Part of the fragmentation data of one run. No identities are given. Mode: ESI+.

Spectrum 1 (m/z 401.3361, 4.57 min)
strong (>30%): 401.3358 383.3278
medium (5-30%): 394.7258 389.6929 366.3067 362.1093 358.2362 348.2715 267.0804 107.0874

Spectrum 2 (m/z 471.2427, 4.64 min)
strong (>30%): 471.2365 355.2691
medium (5-30%): 273.1282 261.1542 240.9333 228.0488 187.1457 175.1502 143.0865 131.0868

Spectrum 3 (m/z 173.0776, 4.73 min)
strong (>30%): 173.0759
medium (5-30%): 167.9490 155.9162 150.0136 149.9485 149.9335 149.0033 143.1278 138.0632 128.9624

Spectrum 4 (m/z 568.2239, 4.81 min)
strong (>30%): 545.2070 527.1996 447.2435 429.2299 411.2218
medium (5-30%): 546.2111 465.2534 412.2261 393.2138 355.2604

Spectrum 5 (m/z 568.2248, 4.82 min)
strong (>30%): 545.2093 527.1975 411.2177
medium (5-30%): 546.2071 509.1864 465.2547 448.2440 447.2436 429.2336 393.2078

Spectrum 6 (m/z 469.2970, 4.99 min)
strong (>30%): 465.2513 457.7869 447.2414 446.2789 429.2293 410.2567 355.2622
medium (5-30%): 458.2901 448.2454 419.2650

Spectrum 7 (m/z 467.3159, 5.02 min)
strong (>30%): 467.3135
medium (5-30%): 457.7895 255.2154 225.1638 199.1476 191.1832 187.1492 173.1327 159.1182 81.0718

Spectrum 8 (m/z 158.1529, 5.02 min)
strong (>30%): 158.1520
medium (5-30%): 116.9856 102.0888

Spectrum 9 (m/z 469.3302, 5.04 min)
strong (>30%): 469.3316 467.3170 413.3004 233.1534 191.1804 187.1399 173.1349 147.1167
medium (5-30%): 412.2951 135.1171

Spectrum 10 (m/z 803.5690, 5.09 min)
strong (>30%): 359.2570 342.2495 341.2473
medium (5-30%): 803.5719 801.5463 789.5547 412.3026 377.2642 360.2603 323.2353

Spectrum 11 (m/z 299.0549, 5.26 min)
strong (>30%): 299.0555
medium (5-30%): 297.1147 281.1900 257.1219 246.1050 243.0674 225.0542 205.0716 196.0979 173.1018

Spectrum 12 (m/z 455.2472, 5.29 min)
strong (>30%): 357.2802
medium (5-30%): 437.2798 362.3102 286.2301 275.2036 265.2069 247.1671 235.1413 223.1666 89.0416

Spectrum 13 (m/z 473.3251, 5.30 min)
strong (>30%): 473.3265 456.3218 455.3123 431.2846 397.2762 159.1146 147.1169 145.0990
medium (5-30%): 471.3184 119.0865

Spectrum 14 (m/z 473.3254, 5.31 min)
strong (>30%): 473.3271 177.1663
medium (5-30%): 455.3177 431.2680 285.1779 199.1498 175.1501 173.1295 171.1162 161.1331

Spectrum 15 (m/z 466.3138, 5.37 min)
strong (>30%): 466.3190
medium (5-30%): 429.2565 428.3084 426.2760 413.2972 367.3020 305.2142 233.1571 123.0434 85.0273

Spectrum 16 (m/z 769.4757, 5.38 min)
strong (>30%): 458.3771 457.3661 440.3604 439.3599 421.3469 133.0485
medium (5-30%): 295.1010 207.1736 191.1837 161.1329

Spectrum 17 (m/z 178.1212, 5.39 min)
strong (>30%): 178.1228
medium (5-30%): 167.0216 150.0110 139.0216 123.0566 119.0460 116.9841
weak (<5%): 156.0558

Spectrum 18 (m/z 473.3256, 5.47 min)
strong (>30%): 473.3282
medium (5-30%): 437.3033 427.3231 419.2914 409.3046 177.1633 173.1316 149.0954 147.1159 119.0863

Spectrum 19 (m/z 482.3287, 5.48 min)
strong (>30%): 482.3331 464.3143 159.1166 92.0520 75.0257
medium (5-30%): 413.2970 322.1549 239.1782 169.1023 137.1012

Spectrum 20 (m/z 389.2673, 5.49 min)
strong (>30%): 389.2669 371.2578 353.2418
medium (5-30%): 354.2451 343.2626 335.2403 239.1432 187.1485 177.1253 157.1050

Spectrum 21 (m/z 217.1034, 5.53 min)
strong (>30%): 217.1016
medium (5-30%): 198.1085 197.0854 192.9748 189.0853 181.1228 174.9597 173.0838 158.0084 147.9552

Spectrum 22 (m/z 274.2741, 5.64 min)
strong (>30%): 274.2750
medium (5-30%): 271.2013 252.0005 203.0558 197.9305 161.0937 120.0805 107.0869 106.0845 99.9870

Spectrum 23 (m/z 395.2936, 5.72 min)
strong (>30%): 395.2964
medium (5-30%): 393.2173 374.2301 341.2587 315.2296 198.1375 173.1300 157.0988 145.1003 129.1093

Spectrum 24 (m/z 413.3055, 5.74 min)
strong (>30%): 413.3074 395.2906 357.2809
medium (5-30%): 411.2862 361.2160 189.1641 135.1185 123.1184 121.1019 81.0702

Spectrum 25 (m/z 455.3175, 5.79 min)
strong (>30%): 455.3173 439.3600 437.3085 425.3097 409.3100 261.1418 121.1024
medium (5-30%): 328.2360 159.1129 119.0858

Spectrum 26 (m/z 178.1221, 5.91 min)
strong (>30%): 178.1199 119.0499
medium (5-30%): 145.0281
weak (<5%): 135.9257

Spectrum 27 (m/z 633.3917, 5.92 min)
strong (>30%): 633.3923 409.3573 179.0464
medium (5-30%): 613.2358 558.3585 229.1894 219.1773 201.1668 175.1467 135.1154

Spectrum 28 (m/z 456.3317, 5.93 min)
strong (>30%): 456.3315
medium (5-30%): 454.3344 277.2169
weak (<5%): 439.3644 380.2613 356.0544 341.2503 253.2064 159.1150 144.1021

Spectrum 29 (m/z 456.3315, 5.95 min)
strong (>30%): 456.3312 109.1005
medium (5-30%): 454.2407 338.1070 203.1483 171.1195 165.1577 163.1131 93.0730 81.0724

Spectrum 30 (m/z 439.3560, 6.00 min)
strong (>30%): 439.3577
medium (5-30%): 233.1552 231.1410 217.1944 213.1678 203.1783 187.1440 177.1623 173.1330 121.1120

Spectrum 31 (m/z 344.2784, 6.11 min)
strong (>30%): 344.2813 85.0286
medium (5-30%): 303.1299 302.6736 301.1124 285.2139 265.1777 240.2353 157.1033 153.9697

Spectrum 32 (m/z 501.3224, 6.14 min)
strong (>30%): 501.3261 484.3165 483.3095 437.3069
medium (5-30%): 455.3118 231.1365 187.1490 175.1523 147.1152 133.1032

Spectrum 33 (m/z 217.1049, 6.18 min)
strong (>30%): 217.1011
medium (5-30%): 205.0537 199.1086 176.0233 168.9676 161.0621 155.9805 133.9240 127.0369 109.0992

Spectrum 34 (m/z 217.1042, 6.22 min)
strong (>30%): 217.1021
medium (5-30%): 202.0230 156.9733 148.0663 143.0802 125.0944

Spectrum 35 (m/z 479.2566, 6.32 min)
strong (>30%): 479.2603 462.3399 461.2465 387.2187 386.2097 300.2309 206.1053 145.0572
medium (5-30%): 462.2579 318.2374

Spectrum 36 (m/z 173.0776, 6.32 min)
strong (>30%): 173.0761
medium (5-30%): 167.9507 155.9715 150.0125 149.9379 131.9341
weak (<5%): 113.0316

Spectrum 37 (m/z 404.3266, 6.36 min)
strong (>30%): 404.3280 331.3117
medium (5-30%): 360.3347 358.3223 332.3170
weak (<5%): 384.2284 316.9577 226.0491 120.0920 83.0608

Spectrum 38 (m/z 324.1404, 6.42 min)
strong (>30%): 324.1400 277.1404 155.0331
medium (5-30%): 310.6732 279.2340 279.1133 245.1019 188.0805 124.1204 123.1057

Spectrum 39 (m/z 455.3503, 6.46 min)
strong (>30%): 455.3541
medium (5-30%): 453.1707 409.3522 247.1717 223.1468 219.1698 191.1752 189.1637 161.1363 119.0837

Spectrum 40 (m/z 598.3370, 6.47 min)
strong (>30%): 208.0592 162.0533
medium (5-30%): 580.3306 562.3238 356.2592 355.2600 209.0631 190.0503
weak (<5%): 163.0592 157.0980

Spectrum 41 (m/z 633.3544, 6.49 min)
strong (>30%): 633.3550
medium (5-30%): 631.3439 610.3146 559.2772 533.3159 179.0470 175.1447 175.0612 116.0179 85.0301

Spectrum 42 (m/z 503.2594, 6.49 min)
strong (>30%): 503.2636 439.3164 410.2167
medium (5-30%): 484.3141 483.3077 457.3312 423.3250 177.0578 145.0607 119.0867

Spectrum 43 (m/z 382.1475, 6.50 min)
strong (>30%): 382.1458 335.1486 213.0336
medium (5-30%): 380.2159 338.1184 333.7281 288.8281 211.1122 123.1166 121.1034

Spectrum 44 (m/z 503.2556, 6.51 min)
strong (>30%): 503.2527 485.2414 410.2156
medium (5-30%): 483.3176 465.2926 457.3289 411.2154 203.1745 145.0622 134.0586

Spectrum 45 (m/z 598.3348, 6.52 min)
strong (>30%): 355.2617 208.0589 162.0552
medium (5-30%): 598.3425 580.3428 356.2671 209.0595 191.0533 190.0498 146.0627

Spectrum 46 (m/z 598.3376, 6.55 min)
strong (>30%): 355.2639 208.0591 190.0480 162.0545
medium (5-30%): 580.3239 579.3594 356.2650 317.1606 209.0655 162.1138

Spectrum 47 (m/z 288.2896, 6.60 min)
strong (>30%): 288.2935 270.2810
medium (5-30%): 278.1217 270.2546 251.0919 240.2731 186.1042 149.0999 115.0529 83.0905

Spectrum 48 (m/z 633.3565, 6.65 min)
strong (>30%): 633.3584
medium (5-30%): 504.2954 411.2512 157.1016 149.1309 130.0855 121.1010
weak (<5%): 557.2728 410.2089 274.1112

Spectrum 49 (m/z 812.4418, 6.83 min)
strong (>30%): 812.4463 810.4244 440.3595 439.3538 361.0374 247.1695 205.1928
medium (5-30%): 203.1813 201.1635 191.1777

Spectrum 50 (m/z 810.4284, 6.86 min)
strong (>30%): 439.3557 205.1959
medium (5-30%): 440.3576 393.3442 377.0381 247.1686 235.1666 203.1785 201.1649 189.1623

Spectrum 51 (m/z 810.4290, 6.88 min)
strong (>30%): 810.4215 440.2803 439.3548 300.2877 282.2780 205.1968 191.1780
medium (5-30%): 393.3517 247.1689 175.1479

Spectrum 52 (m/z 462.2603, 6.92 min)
strong (>30%): 462.2567 419.2159
medium (5-30%): 460.2973 460.2490 420.2175 401.2051 264.2436 195.0088 162.0229 151.1426

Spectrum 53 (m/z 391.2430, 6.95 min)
strong (>30%): 391.2445
medium (5-30%): 389.2185 372.2633 356.3158 335.1540 309.1622 241.0515 203.1705 199.1512 136.9297

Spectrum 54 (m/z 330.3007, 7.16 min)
strong (>30%): 330.3010 298.1726
medium (5-30%): 326.7068 300.1591 287.1821 248.1535 239.1420 239.1189 217.1615 121.0901

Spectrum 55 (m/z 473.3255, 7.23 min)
strong (>30%): 473.3297 410.3091 409.3047 193.1590
medium (5-30%): 427.3229 393.3059 391.2962 381.3147 177.1627 175.1488

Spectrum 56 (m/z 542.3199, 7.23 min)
strong (>30%): 542.3222 483.2482 104.1054
medium (5-30%): 540.3141 539.8156 539.3097 507.4958 484.2454 280.1436 146.9824

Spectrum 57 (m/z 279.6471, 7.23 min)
strong (>30%): 261.2331 249.1306 240.0958 228.9769 184.0685 149.0957 121.0977 118.9240 112.9900 104.1047

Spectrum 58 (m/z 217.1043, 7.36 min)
strong (>30%): 217.1035 133.9294
medium (5-30%): 215.2183 211.9355 211.0640 183.1077 174.9522 148.0005 147.0095 134.8830

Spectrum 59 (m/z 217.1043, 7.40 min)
strong (>30%): 217.1033
medium (5-30%): 195.0660 194.1105 194.0139 188.9998 174.9900 161.0135 151.9415 149.9466 135.0620

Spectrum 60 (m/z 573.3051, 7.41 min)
strong (>30%): 313.2732
medium (5-30%): 573.3040 555.2872 537.2721 393.2444 314.2768 155.0107
weak (<5%): 540.0347 207.1275

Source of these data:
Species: Mus musculus
Instrument: maXis
Study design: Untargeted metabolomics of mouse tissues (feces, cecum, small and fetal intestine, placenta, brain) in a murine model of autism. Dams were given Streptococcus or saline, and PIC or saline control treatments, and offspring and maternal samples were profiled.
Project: CalTech murine model autism study
Repository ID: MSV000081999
